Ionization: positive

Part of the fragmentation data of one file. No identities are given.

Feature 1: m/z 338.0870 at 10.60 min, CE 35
picco 162.0392: 100

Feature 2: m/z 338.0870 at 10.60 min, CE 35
picco 161.9923: 100

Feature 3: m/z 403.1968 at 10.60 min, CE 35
picco 191.1431: 18
picco 209.1535: 85
picco 211.0967: 13
picco 227.1257: 100
picco 227.1640: 20
picco 228.0654: 11
picco 228.1020: 20
picco 313.0512: 9
picco 329.0328: 17
picco 359.0532: 12
picco 359.1716: 17
picco 385.0263: 10
picco 385.1513: 22
picco 385.1858: 60

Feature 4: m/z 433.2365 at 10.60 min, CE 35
picco 144.1041: 49
picco 151.1141: 49
picco 169.1253: 69
picco 254.1363: 34
picco 254.1532: 70
picco 298.1884: 52
picco 298.2099: 100
picco 314.2184: 28
picco 314.2420: 54
picco 346.2156: 30
picco 372.2025: 42
picco 372.2329: 69
picco 374.1455: 24
picco 374.1758: 41

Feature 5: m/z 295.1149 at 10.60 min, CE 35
picco 130.0651: 3
picco 150.0773: 100
picco 151.0807: 4

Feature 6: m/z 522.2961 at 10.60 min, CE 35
picco 185.1648: 78
picco 213.1597: 69
picco 246.1448: 52
picco 328.1873: 28
picco 346.1215: 31
picco 399.7266: 40
picco 442.2715: 42
picco 448.1000: 36
picco 456.2713: 100
picco 456.7707: 45
picco 501.3142: 31
picco 504.1183: 36
picco 513.2906: 54
picco 513.7840: 78

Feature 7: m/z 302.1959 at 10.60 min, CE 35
picco 79.0556: 18
picco 81.0713: 60
picco 85.0300: 10
picco 95.0873: 7
picco 99.0803: 100
picco 141.0943: 42
picco 144.1054: 9
picco 145.0530: 14
picco 159.1057: 31
picco 225.1050: 15
picco 225.1192: 15
picco 244.1181: 14
picco 244.1341: 14
picco 286.0595: 9

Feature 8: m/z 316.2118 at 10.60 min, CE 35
picco 85.0298: 7
picco 95.0872: 100
picco 109.1019: 5
picco 113.0983: 79
picco 114.1005: 5
picco 145.0529: 8
picco 155.1103: 13
picco 257.1296: 95
picco 257.1469: 92
picco 258.1331: 7
picco 258.1503: 4
picco 274.0680: 15
picco 274.0872: 14
picco 292.9708: 6

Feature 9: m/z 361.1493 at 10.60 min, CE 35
picco 109.0661: 100
picco 149.0986: 26
picco 167.1097: 72
picco 184.0406: 25
picco 185.1104: 22
picco 185.1209: 90
picco 216.0930: 20
picco 245.1347: 27
picco 300.0962: 19
picco 300.1180: 37
picco 319.0243: 18
picco 319.0486: 30
picco 343.1229: 17
picco 343.1498: 31

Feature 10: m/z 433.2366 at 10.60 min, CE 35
picco 169.1253: 9
picco 253.1329: 16
picco 253.1499: 100
picco 254.1532: 9
picco 298.2099: 14
picco 312.2031: 11
picco 312.2263: 20
picco 352.9620: 8
picco 353.0684: 9
picco 371.0767: 9
picco 372.0432: 11
picco 372.0736: 18
picco 372.2333: 8
picco 415.2683: 9

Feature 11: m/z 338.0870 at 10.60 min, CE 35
picco 162.0163: 100
picco 162.9272: 4

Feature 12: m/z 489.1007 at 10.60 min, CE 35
picco 312.1420: 3
picco 313.0683: 100
picco 314.0717: 11
picco 331.0330: 2
picco 390.9029: 5
picco 391.9109: 3
picco 447.7427: 2
picco 465.7541: 3
picco 471.0090: 5
picco 473.0773: 2

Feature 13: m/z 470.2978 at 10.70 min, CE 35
picco 169.1334: 3
picco 197.1285: 6
picco 286.1762: 100
picco 287.1801: 9
picco 295.1200: 3
picco 295.1512: 9
picco 302.1499: 14
picco 381.2493: 10
picco 390.0486: 8
picco 408.0055: 5
picco 453.0024: 9
picco 453.1736: 5
picco 456.2157: 4
picco 462.2168: 4

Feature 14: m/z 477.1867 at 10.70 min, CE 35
picco 166.0679: 3
picco 168.0791: 6
picco 183.0929: 9
picco 183.1033: 25
picco 257.1541: 10
picco 257.1714: 21
picco 301.1635: 100
picco 302.1449: 6
picco 302.1667: 11
picco 358.1117: 8
picco 358.1404: 15
picco 459.2564: 5
picco 459.2975: 8
picco 460.3019: 2

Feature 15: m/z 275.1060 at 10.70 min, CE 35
picco 116.0707: 100
picco 117.0739: 3
picco 196.0344: 23
picco 196.1121: 6
picco 214.9176: 6
picco 215.1277: 3
picco 217.1048: 2
picco 232.9282: 3
picco 232.9770: 2
picco 233.0006: 3
picco 233.9849: 7
picco 234.9925: 4
picco 247.1110: 20
picco 252.8729: 4

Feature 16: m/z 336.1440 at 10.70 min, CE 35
picco 125.0250: 13
picco 168.1050: 3
picco 175.0423: 2
picco 193.0536: 36
picco 194.0570: 3
picco 277.0781: 100
picco 278.0622: 5
picco 278.0817: 9
picco 291.0947: 2
picco 319.0909: 3

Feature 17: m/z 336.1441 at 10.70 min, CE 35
picco 125.0251: 24
picco 144.1044: 2
picco 175.0424: 4
picco 193.0537: 69
picco 194.0570: 5
picco 252.0145: 3
picco 275.0991: 4
picco 277.0591: 100
picco 278.0623: 9
picco 278.0817: 18
picco 291.0738: 3
picco 291.0949: 5
picco 319.0668: 5
picco 319.0910: 8

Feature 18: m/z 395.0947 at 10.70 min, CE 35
picco 198.9900: 9
picco 219.0196: 100
picco 219.9486: 2

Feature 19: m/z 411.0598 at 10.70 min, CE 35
picco 235.0335: 16
picco 253.0280: 24
picco 253.0450: 51
picco 271.0564: 14
picco 295.0360: 100
picco 296.0608: 15
picco 313.0454: 16
picco 313.0688: 29
picco 323.0292: 30
picco 323.0538: 52
picco 351.0222: 23
picco 352.0534: 18
picco 369.0319: 18
picco 369.0620: 31

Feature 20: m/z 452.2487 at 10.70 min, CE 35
picco 159.1128: 65
picco 187.1077: 48
picco 276.1244: 22
picco 277.1552: 41
picco 300.1918: 26
picco 353.8496: 20
picco 353.9568: 31
picco 355.1176: 21
picco 359.1981: 100
picco 359.6996: 32
picco 361.2193: 20
picco 393.7088: 63
picco 394.2103: 20
picco 434.1386: 36

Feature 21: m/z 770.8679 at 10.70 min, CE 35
picco 316.1501: 28
picco 424.2187: 48
picco 486.2191: 14
picco 521.2715: 41
picco 583.2718: 64
picco 584.2743: 16
picco 634.3187: 20
picco 673.3305: 10
picco 691.3404: 100
picco 692.3436: 30
picco 753.3417: 32
picco 753.4258: 10
picco 754.3447: 10
picco 761.8621: 15

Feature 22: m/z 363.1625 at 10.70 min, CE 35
picco 305.1281: 100

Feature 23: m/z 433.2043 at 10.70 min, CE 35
picco 257.0786: 20
picco 257.1168: 26
picco 258.0795: 31
picco 258.1114: 48
picco 287.0813: 80
picco 313.1184: 51
picco 335.0911: 67
picco 347.1056: 66
picco 353.1017: 100
picco 373.1489: 26
picco 392.0042: 73
picco 393.0127: 40
picco 415.0457: 73
picco 433.2039: 96

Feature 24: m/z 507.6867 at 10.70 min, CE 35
picco 148.0604: 14
picco 331.9746: 11
picco 349.9849: 11
picco 420.1622: 14
picco 434.1597: 100
picco 434.6610: 40
picco 435.1602: 13
picco 451.1442: 17
picco 484.6832: 12
picco 489.6756: 11
picco 493.6888: 45
picco 494.1901: 20
picco 498.6809: 73
picco 499.1821: 28

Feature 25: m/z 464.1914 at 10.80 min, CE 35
picco 199.0678: 19
picco 199.0797: 40
picco 200.0828: 6
picco 288.1323: 10
picco 288.1473: 14
picco 288.1675: 24
picco 331.0738: 8
picco 375.0539: 6
picco 376.0931: 59
picco 376.1238: 100
picco 407.2029: 15
picco 419.0413: 8
picco 420.1039: 6
picco 446.0228: 6

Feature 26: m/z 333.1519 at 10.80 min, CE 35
picco 245.1056: 10
picco 275.0985: 50
picco 275.1177: 100
picco 276.1212: 7
picco 287.1119: 11
picco 288.1377: 13
picco 288.1582: 26
picco 291.9654: 6
picco 291.9860: 5
picco 305.1439: 10
picco 305.1663: 19
picco 311.1008: 6
picco 316.0696: 11
picco 316.0940: 23

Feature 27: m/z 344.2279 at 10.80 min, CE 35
picco 165.0939: 2
picco 239.1336: 3
picco 267.1300: 5
picco 285.1551: 5
picco 285.1753: 9
picco 299.0996: 3
picco 326.1096: 2
picco 327.0712: 9
picco 327.0961: 16
picco 327.1197: 2
picco 327.1866: 100
picco 328.1898: 11
picco 328.2151: 20

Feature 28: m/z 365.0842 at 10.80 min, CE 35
picco 181.0141: 9
picco 190.0485: 13
picco 190.0595: 35
picco 199.0136: 40
picco 199.0256: 100
picco 200.0288: 4
picco 301.1480: 4
picco 306.1470: 4
picco 306.1696: 6
picco 307.1701: 2
picco 322.0625: 5
picco 346.1786: 4
picco 347.0847: 6
picco 347.0987: 4

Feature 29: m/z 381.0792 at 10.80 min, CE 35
picco 178.2287: 6
picco 181.0041: 9
picco 181.0143: 24
picco 200.0292: 10
picco 205.0392: 41
picco 205.0516: 100
picco 205.0885: 11
picco 206.0845: 6
picco 265.0103: 8
picco 265.0453: 6
picco 309.9759: 6
picco 321.0138: 8
picco 321.0383: 15
picco 363.0800: 8

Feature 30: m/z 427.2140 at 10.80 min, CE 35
picco 161.1101: 6
picco 189.0951: 56
picco 190.1094: 9
picco 208.1082: 34
picco 208.1207: 100
picco 233.1419: 5
picco 233.1570: 11
picco 251.0960: 7
picco 251.1322: 12
picco 251.1515: 14
picco 251.1682: 27
picco 409.1272: 10
picco 409.1624: 22
picco 409.1977: 12

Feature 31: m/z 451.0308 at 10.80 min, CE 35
picco 199.9878: 100
picco 275.0893: 23
picco 276.0411: 23
picco 289.9830: 20
picco 293.0092: 61
picco 321.0041: 29
picco 335.0197: 32
picco 353.9565: 29
picco 387.1079: 29
picco 390.0501: 17
picco 390.9975: 50
picco 393.0140: 24
picco 393.1735: 20
picco 405.0763: 17

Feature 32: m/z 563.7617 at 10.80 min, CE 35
picco 268.1291: 18
picco 325.1506: 14
picco 371.2275: 40
picco 478.7269: 21
picco 479.2284: 13
picco 507.2380: 16
picco 515.2352: 49
picco 515.7366: 25
picco 535.2507: 100
picco 535.7525: 37
picco 536.2536: 15
picco 549.7639: 21
picco 554.7560: 28
picco 555.2575: 16

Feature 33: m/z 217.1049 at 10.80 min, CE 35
picco 176.9765: 56
picco 176.9913: 23
picco 189.0965: 13
picco 193.9841: 41
picco 193.9957: 58
picco 194.0071: 13
picco 194.9680: 92
picco 194.9795: 100
picco 194.9911: 31
picco 195.0023: 28
picco 199.0121: 13
picco 199.0241: 12
picco 212.9777: 15
picco 212.9909: 17

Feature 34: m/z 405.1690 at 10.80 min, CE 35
picco 142.0863: 14
picco 143.0815: 19
picco 145.0495: 92
picco 184.0968: 56
picco 205.0529: 100
picco 227.1388: 24
picco 229.1415: 20
picco 230.0806: 17
picco 230.1176: 51
picco 303.1010: 50
picco 326.0194: 27
picco 331.0488: 20
picco 349.0595: 18
picco 387.1588: 50

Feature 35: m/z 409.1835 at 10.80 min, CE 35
picco 233.0792: 21
picco 233.1409: 54
picco 234.1121: 15
picco 252.0181: 19
picco 259.0852: 23
picco 277.0960: 46
picco 294.0285: 69
picco 303.1115: 20
picco 321.1223: 30
picco 322.0229: 18
picco 350.0183: 89
picco 350.1867: 30
picco 351.1886: 15
picco 365.1483: 100

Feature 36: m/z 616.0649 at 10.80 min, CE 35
picco 330.9640: 4
picco 331.9746: 61
picco 349.9853: 59
picco 407.2292: 4
picco 421.0113: 48
picco 439.0221: 28
picco 440.2100: 13
picco 454.8848: 22
picco 508.0067: 100
picco 509.0101: 8
picco 518.0973: 24
picco 518.7511: 9
picco 536.9292: 11
picco 574.9354: 4

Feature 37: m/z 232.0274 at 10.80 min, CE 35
picco 152.0446: 100

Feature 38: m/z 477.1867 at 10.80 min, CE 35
picco 168.0792: 3
picco 182.0999: 100
picco 183.0929: 3
picco 183.1033: 8
picco 257.1541: 3
picco 257.1715: 8
picco 301.1412: 10
picco 301.1635: 7
picco 302.1664: 3
picco 358.1117: 3
picco 358.1403: 5
picco 459.2563: 3
picco 459.2976: 5

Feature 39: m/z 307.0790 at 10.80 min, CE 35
picco 181.0158: 3
picco 199.0271: 100
picco 200.0187: 4
picco 200.0306: 4
picco 227.0219: 3
picco 227.0364: 4
picco 249.0675: 3
picco 249.0841: 3

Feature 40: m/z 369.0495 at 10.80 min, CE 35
picco 180.9808: 11
picco 193.0494: 17
picco 193.0841: 7
picco 214.9863: 7
picco 232.9968: 10
picco 242.9811: 9
picco 260.9918: 100
picco 279.0023: 60
picco 288.9638: 9
picco 323.0437: 11
picco 334.0921: 13
picco 341.0543: 30
picco 359.0647: 7
picco 369.0491: 7

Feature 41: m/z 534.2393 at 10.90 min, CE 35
picco 341.1319: 100
picco 342.0953: 10

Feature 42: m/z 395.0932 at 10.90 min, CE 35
picco 218.0421: 13
picco 219.0629: 100
picco 219.0992: 27
picco 301.1124: 20
picco 350.1870: 23
picco 376.1445: 11

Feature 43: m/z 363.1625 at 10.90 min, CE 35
picco 305.1437: 52
picco 305.1661: 100
picco 306.1697: 5

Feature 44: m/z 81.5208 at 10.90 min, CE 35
picco 56.9657: 28
picco 61.0083: 17
picco 70.0138: 100

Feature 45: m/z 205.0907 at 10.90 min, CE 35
picco 139.0550: 2
picco 161.0689: 8
picco 183.0724: 100

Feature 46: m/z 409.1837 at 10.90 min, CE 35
picco 229.1071: 7
picco 233.0800: 32
picco 233.0921: 7
picco 233.1150: 9
picco 233.1284: 7
picco 233.1397: 6
picco 234.0750: 10
picco 234.1122: 20
picco 277.0963: 8
picco 349.1831: 21
picco 350.1867: 100
picco 351.1886: 49
picco 365.1484: 16
picco 392.1812: 6

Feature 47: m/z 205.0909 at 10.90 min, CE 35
picco 139.0549: 2
picco 161.0688: 9
picco 183.0829: 100

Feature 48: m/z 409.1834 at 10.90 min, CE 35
picco 229.1069: 25
picco 233.0680: 24
picco 233.0798: 29
picco 252.0180: 22
picco 277.0961: 41
picco 294.0284: 66
picco 312.0389: 23
picco 321.1221: 25
picco 322.0227: 23
picco 350.0181: 100
picco 350.1868: 62
picco 351.1880: 31
picco 365.1483: 81
picco 391.1122: 20

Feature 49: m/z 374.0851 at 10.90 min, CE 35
picco 133.0860: 100
picco 134.0893: 46
picco 135.0900: 35
picco 177.1122: 51
picco 178.1155: 33
picco 179.1168: 37
picco 198.0526: 18
picco 223.1434: 20
picco 267.1700: 21
picco 285.1804: 56
picco 329.2067: 69
picco 355.2226: 28
picco 356.0742: 39
picco 356.1635: 68

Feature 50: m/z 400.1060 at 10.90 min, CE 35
picco 320.1591: 100

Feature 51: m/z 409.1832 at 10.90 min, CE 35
picco 229.1068: 39
picco 233.0358: 34
picco 233.0675: 30
picco 233.0792: 38
picco 233.1153: 29
picco 234.0751: 23
picco 234.1115: 27
picco 277.0956: 50
picco 279.0978: 18
picco 321.1218: 29
picco 350.1862: 40
picco 351.1882: 19
picco 365.1479: 100
picco 391.1114: 18

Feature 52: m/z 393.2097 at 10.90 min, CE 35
picco 199.0213: 3
picco 216.0880: 23
picco 217.0471: 8
picco 217.0840: 3
picco 218.0421: 11
picco 300.1091: 59
picco 301.1124: 7
picco 333.1304: 6
picco 343.1148: 4
picco 349.1831: 5
picco 361.1254: 18
picco 375.1411: 34
picco 376.1436: 5
picco 393.2094: 100

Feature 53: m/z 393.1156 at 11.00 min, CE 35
picco 235.1460: 23
picco 235.1611: 49
picco 263.1394: 19
picco 264.9237: 30
picco 264.9418: 59
picco 281.1686: 15
picco 295.1851: 17
picco 333.2026: 13
picco 335.0863: 72
picco 335.1166: 100
picco 349.9715: 32
picco 349.9987: 55
picco 376.2165: 13
picco 376.2469: 23

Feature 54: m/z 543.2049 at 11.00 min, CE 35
picco 182.1173: 22
picco 366.1353: 62
picco 367.1392: 63
picco 419.1811: 19
picco 444.9957: 30
picco 455.6805: 21
picco 456.1802: 17
picco 469.6778: 100
picco 470.1793: 37
picco 486.6626: 28
picco 529.2072: 47
picco 529.7076: 28
picco 534.1985: 46
picco 534.6974: 22

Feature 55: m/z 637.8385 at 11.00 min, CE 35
picco 501.3347: 15
picco 515.2415: 38
picco 515.2913: 55
picco 515.7434: 17
picco 515.7926: 26
picco 557.8396: 19
picco 562.7754: 21
picco 562.8312: 29
picco 571.7795: 67
picco 571.8367: 100
picco 572.2803: 28
picco 572.3385: 44
picco 588.3734: 18
picco 628.8625: 20

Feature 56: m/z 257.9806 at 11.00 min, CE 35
picco 163.0755: 12
picco 181.0859: 28
picco 194.0188: 100
picco 196.9540: 9
picco 199.0965: 26
picco 214.9644: 12
picco 216.9821: 14
picco 230.0815: 9
picco 234.9925: 13
picco 235.8707: 17
picco 240.0670: 8
picco 240.1021: 7
picco 240.1231: 29
picco 253.0032: 13

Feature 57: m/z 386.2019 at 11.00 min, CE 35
picco 103.0400: 4
picco 147.0675: 3
picco 191.0953: 4
picco 235.1081: 3
picco 235.1232: 7
picco 279.1320: 4
picco 280.1551: 4
picco 309.1409: 19
picco 310.1669: 4
picco 355.1715: 100
picco 355.1939: 5
picco 356.1467: 5
picco 356.1748: 8

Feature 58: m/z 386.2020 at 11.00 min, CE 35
picco 103.0400: 19
picco 147.0675: 16
picco 191.0953: 22
picco 235.1082: 16
picco 235.1232: 36
picco 253.1347: 9
picco 279.1321: 20
picco 280.1353: 9
picco 280.1551: 19
picco 309.1409: 100
picco 310.1439: 9
picco 310.1670: 17
picco 356.1467: 23
picco 356.1748: 40

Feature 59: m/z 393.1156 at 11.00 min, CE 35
picco 145.0195: 6
picco 220.1130: 100
picco 235.1610: 50
picco 281.1490: 8
picco 281.1687: 15
picco 295.1636: 9
picco 295.1850: 17
picco 333.1772: 7
picco 333.2025: 13
picco 335.0867: 9
picco 335.1173: 61
picco 336.1204: 5
picco 376.2165: 13
picco 376.2471: 22

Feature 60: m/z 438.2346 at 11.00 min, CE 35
picco 263.1372: 2
picco 394.1974: 100
picco 395.1586: 16

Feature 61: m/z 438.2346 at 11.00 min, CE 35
picco 220.1132: 3
picco 263.0961: 3
picco 263.1394: 4
picco 376.2471: 2
picco 394.2259: 100

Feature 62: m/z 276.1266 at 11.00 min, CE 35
picco 196.0287: 7
picco 199.0906: 6
picco 199.1023: 6
picco 233.0623: 4
picco 233.0771: 4
picco 241.0814: 3
picco 241.0972: 3
picco 252.8644: 9
picco 252.8815: 9
picco 253.0123: 3
picco 253.0300: 5
picco 259.0911: 100
picco 260.0942: 9
picco 260.1122: 9

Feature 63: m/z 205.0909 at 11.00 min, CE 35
picco 161.0648: 21
picco 183.0778: 100

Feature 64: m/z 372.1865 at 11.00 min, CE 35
picco 279.1321: 4
picco 310.1674: 3
picco 355.1432: 100

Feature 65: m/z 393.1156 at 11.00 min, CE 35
picco 145.0194: 9
picco 163.0306: 5
picco 220.1132: 8
picco 235.1611: 8
picco 245.0757: 5
picco 247.0916: 7
picco 263.1573: 5
picco 331.1169: 5
picco 335.0873: 6
picco 335.1166: 100
picco 336.0899: 5
picco 336.1207: 8
picco 349.1282: 5
picco 375.1179: 5

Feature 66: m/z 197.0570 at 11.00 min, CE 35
picco 146.0412: 11
picco 159.0490: 8
picco 168.0543: 100

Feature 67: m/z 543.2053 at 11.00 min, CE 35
picco 419.1817: 18
picco 434.8999: 14
picco 444.9957: 26
picco 455.6807: 26
picco 456.1817: 12
picco 460.6732: 11
picco 469.6782: 100
picco 470.1795: 40
picco 486.6626: 22
picco 520.2019: 13
picco 529.2072: 55
picco 529.7084: 27
picco 534.1995: 49
picco 534.6988: 26

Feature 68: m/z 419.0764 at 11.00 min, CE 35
picco 225.1022: 2
picco 243.0627: 3
picco 243.1206: 5
picco 318.0284: 3
picco 336.0390: 8
picco 350.0541: 3
picco 355.0965: 3
picco 378.0496: 31
picco 379.0541: 4
picco 396.0601: 100
picco 397.0637: 10
picco 414.0706: 81
picco 415.0742: 8
picco 419.0762: 12

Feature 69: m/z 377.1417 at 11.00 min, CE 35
picco 319.1223: 100
picco 319.9936: 7

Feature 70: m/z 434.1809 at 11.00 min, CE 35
picco 183.0804: 88
picco 184.0837: 9
picco 258.1106: 8
picco 258.1484: 10
picco 285.0293: 7
picco 359.1123: 100
picco 360.1157: 12
picco 361.0605: 31
picco 374.0910: 14
picco 389.0556: 12
picco 393.0136: 38
picco 394.0222: 16
picco 411.0240: 8
picco 412.0320: 18

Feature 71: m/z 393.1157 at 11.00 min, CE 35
picco 235.1459: 31
picco 235.1611: 68
picco 263.1394: 38
picco 281.1489: 11
picco 281.1687: 20
picco 295.1637: 13
picco 295.1851: 26
picco 333.1772: 10
picco 333.2025: 18
picco 335.0869: 62
picco 335.1184: 100
picco 375.1190: 10
picco 376.2167: 18
picco 376.2471: 31

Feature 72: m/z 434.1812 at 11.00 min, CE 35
picco 183.0805: 85
picco 184.0839: 10
picco 199.1118: 15
picco 257.0786: 8
picco 257.1279: 6
picco 258.0793: 12
picco 258.1122: 39
picco 258.1486: 37
picco 259.0581: 11
picco 259.0946: 14
picco 336.0556: 8
picco 359.1125: 100
picco 360.1157: 13
picco 393.0143: 9

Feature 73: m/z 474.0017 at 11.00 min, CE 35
picco 268.9639: 10
picco 294.9431: 11
picco 297.9694: 32
picco 312.9533: 41
picco 315.9798: 100
picco 320.0439: 9
picco 330.9638: 45
picco 333.9905: 22
picco 334.0229: 26
picco 394.0443: 27
picco 412.0010: 10
picco 413.7673: 10
picco 455.9904: 67
picco 474.0012: 27

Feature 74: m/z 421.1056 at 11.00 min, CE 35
picco 186.9991: 21
picco 231.0124: 21
picco 231.0270: 46
picco 249.0220: 35
picco 249.0385: 76
picco 276.0588: 24
picco 279.0892: 37
picco 297.0792: 29
picco 297.1008: 56
picco 323.0933: 42
picco 353.1021: 29
picco 353.1298: 50
picco 363.1125: 100
picco 377.1287: 24

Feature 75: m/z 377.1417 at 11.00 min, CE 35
picco 319.1045: 100

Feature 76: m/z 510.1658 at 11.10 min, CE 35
picco 333.9712: 4
picco 334.1291: 3
picco 334.1657: 3
picco 335.1107: 3
picco 351.9805: 2
picco 412.9804: 6
picco 429.9162: 15
picco 430.1179: 2
picco 430.8942: 5
picco 431.0584: 30
picco 449.9772: 3
picco 451.1282: 100
picco 452.1318: 17
picco 491.9878: 6

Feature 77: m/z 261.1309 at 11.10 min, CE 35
picco 84.9596: 7
picco 216.1130: 14
picco 219.8975: 25
picco 219.9573: 13
picco 220.0059: 6
picco 237.9082: 41
picco 237.9672: 7
picco 238.0161: 100
picco 239.0194: 10
picco 240.9914: 5
picco 243.1013: 18
picco 243.1158: 9
picco 244.0627: 6
picco 244.0941: 31

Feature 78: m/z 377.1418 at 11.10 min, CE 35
picco 319.0574: 100
picco 320.0126: 2
picco 320.0495: 2

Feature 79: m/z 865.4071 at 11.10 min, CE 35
picco 344.1563: 18
picco 353.2182: 10
picco 381.2131: 10
picco 456.2451: 100
picco 457.2480: 23
picco 747.0119: 18
picco 747.3458: 25
picco 747.6800: 18
picco 794.4053: 21
picco 827.7146: 10
picco 834.3824: 10
picco 846.8995: 10
picco 847.1478: 10
picco 851.4255: 31

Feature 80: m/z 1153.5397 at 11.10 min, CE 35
picco 456.2452: 100
picco 794.4039: 47
picco 851.4252: 55
picco 896.4287: 42
picco 896.9299: 40
picco 1039.1572: 53
picco 1039.4904: 85
picco 1039.8246: 76
picco 1040.1582: 37
picco 1082.1774: 30
picco 1120.0121: 48
picco 1120.5176: 54
picco 1128.8646: 25
picco 1129.1964: 33

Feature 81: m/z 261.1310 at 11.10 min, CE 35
picco 85.0299: 55
picco 182.0759: 81
picco 182.0862: 91
picco 201.1060: 95
picco 201.1180: 100
picco 216.1069: 22
picco 234.0862: 21
picco 237.9006: 54
picco 237.9162: 53
picco 238.0216: 19
picco 243.1084: 26
picco 243.1287: 28
picco 244.1106: 25
picco 244.1258: 22

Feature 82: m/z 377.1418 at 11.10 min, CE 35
picco 319.0841: 100
picco 320.0473: 4
picco 331.0657: 2

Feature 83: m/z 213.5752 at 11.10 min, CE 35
picco 105.0699: 7
picco 168.1019: 4
picco 172.9764: 4
picco 181.0647: 6
picco 184.0756: 6
picco 185.0598: 4
picco 185.0831: 4
picco 186.0917: 4
picco 193.0620: 5
picco 195.0662: 3
picco 196.0759: 5
picco 196.1332: 11
picco 202.0674: 78
picco 211.0726: 100

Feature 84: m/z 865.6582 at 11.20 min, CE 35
picco 344.1566: 20
picco 381.2132: 11
picco 456.2451: 100
picco 457.2486: 25
picco 747.0122: 21
picco 747.3458: 31
picco 747.6810: 19
picco 794.4053: 23
picco 834.3827: 18
picco 834.8834: 17
picco 846.8993: 14
picco 847.1492: 17
picco 851.4261: 32
picco 852.4330: 11

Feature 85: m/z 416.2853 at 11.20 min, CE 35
picco 182.1211: 6
picco 296.0671: 3
picco 298.0831: 2
picco 357.1388: 3
picco 371.0558: 3
picco 371.0855: 5
picco 371.2401: 100
picco 371.2640: 5
picco 372.2135: 7
picco 372.2434: 12
picco 398.0125: 2
picco 398.0462: 4
picco 399.0485: 3
picco 399.0827: 3

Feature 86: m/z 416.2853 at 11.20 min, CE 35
picco 371.1684: 100
picco 372.1186: 13

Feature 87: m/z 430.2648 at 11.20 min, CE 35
picco 235.1173: 3
picco 252.0177: 2
picco 254.1411: 2
picco 255.0644: 4
picco 279.1435: 2
picco 320.9189: 2
picco 339.2012: 2
picco 357.0275: 5
picco 367.1959: 6
picco 371.0433: 4
picco 385.1171: 9
picco 385.2068: 100
picco 386.2102: 10
picco 403.1273: 10

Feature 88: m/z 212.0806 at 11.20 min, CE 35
picco 70.0657: 4
picco 139.0507: 6
picco 152.0610: 4
picco 161.0664: 51
picco 174.0726: 5
picco 183.0804: 100
picco 183.1504: 2
picco 190.0675: 4

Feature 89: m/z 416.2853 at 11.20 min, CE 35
picco 133.0879: 4
picco 177.1156: 2
picco 283.1833: 3
picco 327.2117: 3
picco 371.2103: 100

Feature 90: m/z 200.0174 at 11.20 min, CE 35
picco 74.0965: 21
picco 158.9615: 93
picco 159.9693: 23
picco 163.0866: 17
picco 171.0877: 16
picco 171.1492: 10
picco 176.9720: 29
picco 177.9670: 18
picco 181.0723: 20
picco 181.0860: 17
picco 181.0971: 44
picco 182.0819: 17
picco 182.1176: 100
picco 182.9616: 11

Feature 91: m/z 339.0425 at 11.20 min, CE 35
picco 133.0649: 8
picco 161.0598: 5
picco 162.0550: 21
picco 164.0706: 90
picco 179.0703: 5
picco 241.0748: 69
picco 242.0783: 6
picco 259.0853: 100
picco 260.0889: 9
picco 263.0914: 10
picco 281.1018: 10
picco 321.0315: 29
picco 321.1087: 21
picco 339.0419: 55
